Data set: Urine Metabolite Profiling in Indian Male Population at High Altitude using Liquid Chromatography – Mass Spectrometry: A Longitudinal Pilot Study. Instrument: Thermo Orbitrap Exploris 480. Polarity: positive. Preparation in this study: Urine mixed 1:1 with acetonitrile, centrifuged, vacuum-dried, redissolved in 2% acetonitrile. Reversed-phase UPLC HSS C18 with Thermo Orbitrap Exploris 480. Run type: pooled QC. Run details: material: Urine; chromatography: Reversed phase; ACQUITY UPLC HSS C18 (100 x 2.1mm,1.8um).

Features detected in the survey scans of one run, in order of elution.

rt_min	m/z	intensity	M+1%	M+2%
5.17	591.4217	3.5e6	-	-
5.17	381.1762	2.9e6	-	-
5.19	390.1397	8.0e6	-	-
5.20	481.2085	2.2e7	28	-
5.20	136.0755	1.8e7	15	-
5.20	115.0754	1.7e7	-	-
5.20	101.0709	5.0e6	-	-
5.20	225.0614	3.1e6	-	-
5.22	226.3731	8.0e6	-	-
5.22	493.2658	7.1e6	-	-
5.22	229.1546	6.9e6	-	-
5.24	316.2119	1.5e7	22	-
5.24	219.1128	1.5e7	14	-
5.24	101.0709	1.1e7	-	-
5.24	220.0969	7.6e6	-	-
5.24	310.1762	7.3e6	-	-
5.25	303.0742	1.5e7	-	-
5.25	358.2072	9.5e6	-	-
5.25	226.3698	6.1e6	-	-
5.25	831.2868	4.0e6	-	-
5.27	265.1351	6.4e6	-	-
5.27	527.2504	5.8e6	-	-
5.27	318.1007	3.5e6	-	-
5.29	105.0335	2.2e7	8	-
5.29	276.1234	4.5e6	-	-
5.29	487.2290	3.1e6	-	-
5.30	246.1701	2.1e7	-	-
5.30	255.1340	1.1e7	-	-
5.30	304.2120	7.8e6	-	-
5.30	264.1265	5.5e6	-	-
5.30	510.2813	5.3e6	-	-
5.30	519.2450	2.5e6	-	-
5.32	217.1071	7.6e6	-	-
5.32	228.1596	6.4e6	-	-
5.32	147.0441	5.6e6	-	-
5.32	324.1807	5.0e6	-	-
5.32	295.1150	3.0e6	-	-
5.33	314.1964	1.7e7	20	-
5.33	245.0921	1.3e7	14	-
5.33	229.0642	9.4e6	-	-
5.33	241.1072	9.3e6	-	-
5.33	221.0922	8.9e6	-	-
5.33	157.0760	8.0e6	-	-
5.33	203.0816	7.8e6	-	-
5.33	259.1177	6.8e6	-	-
5.33	401.2033	6.0e6	21	-
5.33	285.0847	5.3e6	-	-
5.33	175.0866	5.1e6	-	-
5.33	223.0966	4.7e6	-	-
5.33	402.1396	4.2e6	-	-
5.33	418.1712	3.8e6	-	-
5.33	287.1059	3.7e6	-	-
5.33	445.1457	2.7e6	-	-
5.33	495.2243	2.7e6	-	-
5.33	393.2135	2.7e6	-	-
5.33	281.0997	2.6e6	-	-
5.33	225.0615	2.6e6	-	-
5.33	158.0600	2.6e6	-	-
5.33	358.1976	2.5e6	-	-
5.33	334.1498	2.5e6	-	-
5.35	360.1291	8.8e6	-	-
5.35	310.1651	8.5e6	20	-
5.35	231.1129	6.9e6	-	-
5.35	304.1214	4.9e6	-	-
5.35	316.1214	4.6e6	-	-
5.35	132.1019	3.9e6	-	-
5.35	164.0377	3.4e6	-	-
5.35	169.0860	3.3e6	-	-
5.35	403.1350	3.0e6	-	-
5.35	291.1739	2.6e6	-	-
5.37	274.1109	1.9e7	15	-
5.37	182.0812	7.5e6	-	-
5.37	440.1918	6.0e6	-	-
5.37	328.1756	4.1e6	-	-
5.37	107.0491	4.0e6	-	-
5.37	403.1714	3.5e6	-	-
5.37	341.0659	3.1e6	-	-
5.38	340.1756	1.8e7	19	-
5.38	330.2277	1.7e7	16	-
5.38	393.1519	1.5e7	14	-
5.38	507.2431	1.1e7	21	-
5.38	525.1942	8.9e6	-	-
5.38	348.2383	7.6e6	25	-
5.38	244.1317	7.1e6	-	-
5.38	356.1937	6.3e6	-	-
5.38	281.0899	5.3e6	-	-
5.38	114.0913	5.3e6	-	-
5.38	485.2608	5.0e6	-	-
5.38	301.1760	2.8e6	-	-
5.40	218.1751	6.0e6	-	-
5.40	169.1699	5.7e6	-	-
5.40	488.2969	5.7e6	-	-
5.40	197.1285	4.0e6	-	-
5.40	458.5775	4.0e6	-	-
5.40	452.1588	3.6e6	-	-
5.40	303.1440	3.3e6	-	-
5.42	228.1596	1.8e7	11	-
5.42	160.1333	9.8e6	-	-
5.42	210.1490	9.4e6	-	-
5.42	114.1277	4.5e6	-	-
5.42	147.0805	4.1e6	-	-
5.42	251.0851	3.9e6	-	-
5.42	234.0583	3.4e6	-	-
5.42	181.0972	3.3e6	-	-
5.42	326.1712	3.2e6	-	-
5.43	388.2545	2.2e7	18	-
5.43	290.1963	8.1e6	-	-
5.43	320.1243	4.6e6	-	-
5.43	260.0589	4.0e6	-	-
5.43	390.1221	3.4e6	-	-
5.43	371.2278	2.9e6	-	-
5.43	163.0390	2.8e6	-	-
5.43	191.1432	2.7e6	-	-
5.43	141.0911	2.5e6	-	-
5.45	245.1861	9.7e6	-	-
5.45	428.1952	5.3e6	-	-
5.45	324.1807	5.1e6	-	-
5.45	393.1585	3.9e6	-	-
5.45	316.1757	3.3e6	-	-
5.45	345.1547	3.2e6	-	-
5.45	158.1176	2.9e6	-	-
5.46	339.1665	1.3e7	-	-
5.46	339.0504	8.9e6	-	-
5.46	342.0692	7.9e6	-	-
5.46	346.1975	6.2e6	17	-
5.46	285.1335	5.4e6	13	-
5.46	189.0911	5.2e6	-	-
5.46	255.1341	5.0e6	-	-
5.46	287.1492	4.9e6	-	-
5.46	261.1334	4.6e6	-	-
5.46	304.1216	4.5e6	20	-
5.46	323.1538	3.9e6	-	-
5.46	608.3127	3.5e6	-	-
5.46	283.1154	3.4e6	-	-
5.46	172.0969	3.0e6	-	-
5.46	167.0703	2.9e6	-	-
5.46	195.0765	2.8e6	-	-
5.48	374.1449	2.3e7	19	-
5.48	284.0953	2.0e7	17	5
5.48	423.1799	1.3e7	25	-
5.48	225.1123	1.1e7	15	-
5.48	163.0754	1.0e7	-	-
5.48	269.1497	1.0e7	-	-
5.48	200.1071	7.6e6	-	-
5.48	304.1392	7.1e6	-	-
5.48	293.1168	7.0e6	-	-
5.48	306.1372	6.5e6	-	-
5.48	402.1398	5.3e6	-	-
5.48	179.1067	5.2e6	-	-
5.48	259.1178	4.3e6	-	-
5.48	385.1133	4.3e6	-	-
5.48	339.1075	4.2e6	-	-
5.48	379.1004	3.8e6	-	-
5.48	209.0809	3.6e6	-	-
5.48	265.1108	3.5e6	-	-
5.48	220.0970	3.3e6	-	-
5.48	279.1341	2.6e6	-	-
5.50	346.2227	1.6e7	17	-
5.50	189.1275	8.8e6	12	-
5.50	461.2134	8.2e6	18	-
5.50	418.2075	8.1e6	23	-
5.50	199.0966	6.6e6	-	-
5.50	315.1552	6.0e6	-	-
5.50	360.2019	4.8e6	-	-
5.50	390.1948	4.4e6	30	19
5.50	550.2320	4.1e6	-	-
5.50	149.0234	3.9e6	-	-
5.50	310.1285	2.8e6	-	-
5.50	407.1904	2.5e6	-	-
5.50	214.1075	2.5e6	-	-
5.51	402.2337	1.9e7	21	-
5.51	248.1646	9.2e6	-	-
5.51	378.1763	8.5e6	21	-
5.51	121.0284	8.1e6	-	-
5.51	418.1713	5.7e6	-	-
5.51	250.1110	4.5e6	-	-
5.51	327.0871	3.8e6	-	-
5.51	312.1807	3.7e6	-	-
5.51	332.1528	3.3e6	-	-
5.51	183.0652	3.2e6	-	-
5.51	232.1003	3.2e6	-	-
5.51	438.1973	3.0e6	-	-
5.51	307.1212	2.9e6	-	-
5.51	480.2557	2.6e6	-	-
5.53	304.2120	2.0e7	18	-
5.53	287.1603	1.4e7	15	-
5.53	377.1458	1.4e7	16	-
5.53	328.1029	1.4e7	-	-
5.53	239.1392	1.1e7	-	-
5.53	326.1171	8.9e6	20	-
5.53	183.1016	7.2e6	-	-
5.53	297.1810	5.7e6	-	-
5.53	362.2000	4.3e6	-	-
5.53	196.0605	4.0e6	-	-
5.54	368.1554	9.5e6	-	-
5.54	622.2918	6.5e6	-	-
5.54	280.1544	6.3e6	-	-
5.54	362.2177	6.2e6	-	-
5.54	423.1630	5.1e6	-	-
5.54	383.1705	5.0e6	-	-
5.54	348.1285	4.4e6	-	-
5.54	356.1891	4.0e6	-	-
5.54	379.1602	3.8e6	-	-
5.54	354.1914	3.5e6	-	-
5.54	155.0703	2.9e6	-	-
5.54	226.0898	2.7e6	-	-
5.54	506.1691	2.7e6	-	-
5.54	175.0966	2.5e6	-	-
5.54	225.1486	2.5e6	-	-
5.56	374.1999	1.9e7	22	-
5.56	388.1242	1.6e7	16	-
5.56	328.2120	1.3e7	-	-
5.56	208.1414	8.7e6	-	-
5.56	119.0492	7.4e6	-	-
5.56	161.0962	7.1e6	-	-
5.56	217.1588	6.2e6	-	-
5.56	235.1694	6.2e6	-	-
5.56	431.1300	5.7e6	-	-
5.56	294.1450	5.5e6	-	-
5.56	341.1344	5.0e6	-	-
5.56	277.1184	4.9e6	-	-
5.56	195.0653	4.8e6	-	-
5.56	360.1114	4.7e6	-	-
5.56	262.1287	4.7e6	-	-
5.56	244.0969	3.8e6	-	-
5.56	448.1455	3.3e6	-	-
5.56	202.1075	2.9e6	-	-
5.56	163.1118	2.9e6	-	-
5.56	614.2446	2.8e6	-	-
5.56	371.0976	2.8e6	-	-
5.56	316.1580	2.6e6	-	-
5.58	209.1173	1.1e7	-	-
5.58	194.0813	9.5e6	-	-
5.58	149.0961	8.0e6	-	-
5.58	394.1712	7.3e6	11	-
5.58	320.1164	5.1e6	-	-
5.58	300.1807	5.1e6	23	-
5.58	335.1704	4.0e6	-	-
5.58	341.2437	3.5e6	-	-
5.58	249.1157	3.2e6	-	-
5.59	116.0706	1.9e7	-	-
5.59	347.1240	1.9e7	-	-
5.59	416.2131	1.7e7	16	-
5.59	462.2339	1.3e7	20	-
5.59	427.1967	9.9e6	-	-
5.59	185.1173	8.2e6	-	-
5.59	390.1763	7.7e6	-	-
5.59	241.1073	7.0e6	16	-
5.59	247.1113	6.8e6	-	-
5.59	181.0860	6.5e6	-	-
5.59	233.1537	6.5e6	-	-
5.59	358.1499	5.5e6	23	-
5.59	730.2555	4.4e6	-	-
5.59	333.1482	4.4e6	-	-
5.59	316.1216	4.4e6	23	-
5.59	325.1397	3.9e6	-	-
5.59	403.1603	3.7e6	-	-
5.59	401.1560	3.6e6	-	-
5.59	417.1507	3.5e6	-	-
5.59	328.1968	3.2e6	-	-
5.59	554.2236	3.1e6	-	-
5.59	433.1820	2.8e6	-	-
5.59	137.0598	2.7e6	-	-
5.59	297.0880	2.7e6	-	-
5.61	344.1707	1.4e7	23	-
5.61	420.1505	1.2e7	-	-
5.61	420.1869	1.1e7	-	-
5.61	222.1126	5.8e6	-	-
5.61	147.0805	5.3e6	-	-
5.61	195.1017	4.9e6	-	-
5.61	119.0856	3.7e6	-	-
5.61	231.1129	3.7e6	-	-
5.61	565.2003	3.5e6	66	-
5.61	352.1605	3.2e6	-	-
5.61	215.1432	2.7e6	-	-
5.63	416.1556	1.7e7	24	-
5.63	404.1556	1.5e7	16	-
5.63	318.1372	1.5e7	18	-
5.63	459.1613	9.1e6	23	-
5.63	145.0285	8.2e6	-	-
5.63	259.1000	7.0e6	-	-
5.63	327.2280	4.9e6	-	-
5.63	186.0550	4.2e6	-	-
5.63	179.0704	4.0e6	-	-
5.63	305.1597	3.5e6	-	-
5.63	447.1613	3.0e6	-	-
5.63	149.0598	2.9e6	-	-
5.63	286.1651	2.7e6	-	-
5.63	339.1042	2.5e6	-	-
5.64	322.1321	9.0e6	-	-
5.64	433.2661	8.1e6	-	-
5.64	342.1914	6.5e6	16	-
5.64	346.1975	6.5e6	-	-
5.64	407.2214	6.3e6	-	-
5.64	433.1457	5.4e6	-	-
5.64	197.0809	5.2e6	-	-
5.64	245.0956	3.0e6	-	-
5.64	431.2214	2.5e6	-	-
5.64	352.1429	2.5e6	-	-
5.66	432.2807	2.3e7	19	-
5.66	245.1497	2.3e7	11	-
5.66	403.1967	1.1e7	21	-
5.66	194.1904	8.2e6	-	-
5.66	340.1029	7.0e6	-	-
5.66	372.2020	3.5e6	-	-
5.66	133.0648	2.5e6	-	-
5.67	317.1709	1.9e7	17	-
5.67	301.0854	1.6e7	12	-
5.67	344.2070	8.9e6	18	-
5.67	350.0874	7.7e6	-	-
5.67	174.1125	6.3e6	-	-
5.67	329.1709	5.9e6	30	-
5.67	323.1095	5.5e6	-	-
5.67	128.1070	4.4e6	-	-
5.67	474.1974	3.7e6	-	-
5.67	376.1606	3.5e6	-	-
5.67	151.0754	2.8e6	-	-
5.67	156.1019	2.6e6	-	-
5.67	439.1923	2.5e6	-	-
5.69	361.1496	2.3e7	18	-
5.69	292.1579	2.2e7	12	-
5.69	379.1603	1.4e7	22	-
5.69	343.1390	9.7e6	-	-
5.69	251.1392	7.2e6	-	-
5.69	203.1279	7.0e6	-	-
5.69	401.1424	6.1e6	17	-
5.69	217.1224	3.9e6	-	-
5.69	295.1653	2.8e6	-	-
5.71	387.1653	8.4e6	26	-
5.71	330.1186	8.2e6	-	-
5.71	327.1552	8.1e6	13	-
5.71	211.1330	7.7e6	15	-
5.71	237.1235	5.1e6	-	-
5.71	319.1266	4.1e6	-	-
5.71	284.1494	3.9e6	-	-
5.71	154.0863	3.8e6	-	-
5.71	175.1230	3.2e6	-	-
5.71	265.1436	2.9e6	-	-
5.71	366.2027	2.8e6	-	-
5.71	427.1580	2.8e6	-	-
5.71	219.1129	2.8e6	-	-
5.72	130.0654	1.0e7	-	-
5.72	308.1528	1.0e7	-	-
5.72	326.1113	7.7e6	-	-
5.72	168.1019	6.8e6	-	-
5.72	135.0441	6.3e6	-	-
5.72	287.1029	5.9e6	-	-
5.72	297.1446	5.7e6	-	-
5.72	286.1187	5.0e6	-	-
5.72	417.1884	4.8e6	-	-
5.72	305.1264	4.0e6	-	-
5.72	288.1807	3.7e6	-	-
5.72	356.1705	3.3e6	-	-
5.72	288.1266	2.6e6	-	-
5.72	471.2340	2.5e6	-	-
5.74	225.1123	1.8e7	12	-
5.74	446.2599	1.8e7	21	-
5.74	261.1334	1.6e7	12	5
5.74	283.1152	9.8e6	-	-
5.74	186.1125	7.1e6	-	-
5.74	369.0818	4.9e6	-	-
5.74	162.0550	3.7e6	-	-
5.74	158.0601	3.5e6	-	-
5.74	666.3178	3.0e6	-	-
5.74	130.0637	2.5e6	-	-
5.75	386.1450	6.6e6	-	-
5.75	248.1858	5.7e6	-	-
5.75	369.1183	5.6e6	-	-
5.75	290.1058	5.1e6	-	-
5.75	465.2080	4.9e6	18	-
5.75	531.2551	4.8e6	-	-
5.75	245.1386	4.8e6	-	-
5.75	478.2075	4.2e6	-	-
5.75	405.1760	3.8e6	-	-
5.75	401.1809	3.8e6	-	-
5.75	263.0950	3.8e6	-	-
5.75	192.0656	3.7e6	-	-
5.75	193.0860	3.4e6	-	-
5.75	267.1201	3.4e6	-	-
5.75	429.1252	2.5e6	-	-
5.77	407.2213	1.5e7	24	-
5.77	258.1701	8.8e6	-	-
5.77	574.1590	7.8e6	24	-
5.77	304.1216	7.4e6	-	-
5.77	324.1079	7.1e6	-	-
5.77	340.1029	6.4e6	-	-
5.77	434.1660	6.2e6	-	-
5.77	560.1798	5.9e6	36	-
5.77	232.1180	5.5e6	-	-
5.77	303.1549	4.5e6	-	-
5.77	388.1242	4.0e6	-	-
5.77	376.1791	3.8e6	35	-
5.77	479.1874	3.6e6	-	-
5.77	261.1446	3.5e6	-	-
5.77	126.0914	3.1e6	-	-
5.77	118.0863	2.9e6	-	-
5.77	419.1553	2.5e6	-	-
5.79	436.1817	1.4e7	22	-
5.79	418.1347	1.1e7	21	-
5.79	302.1501	9.9e6	-	-
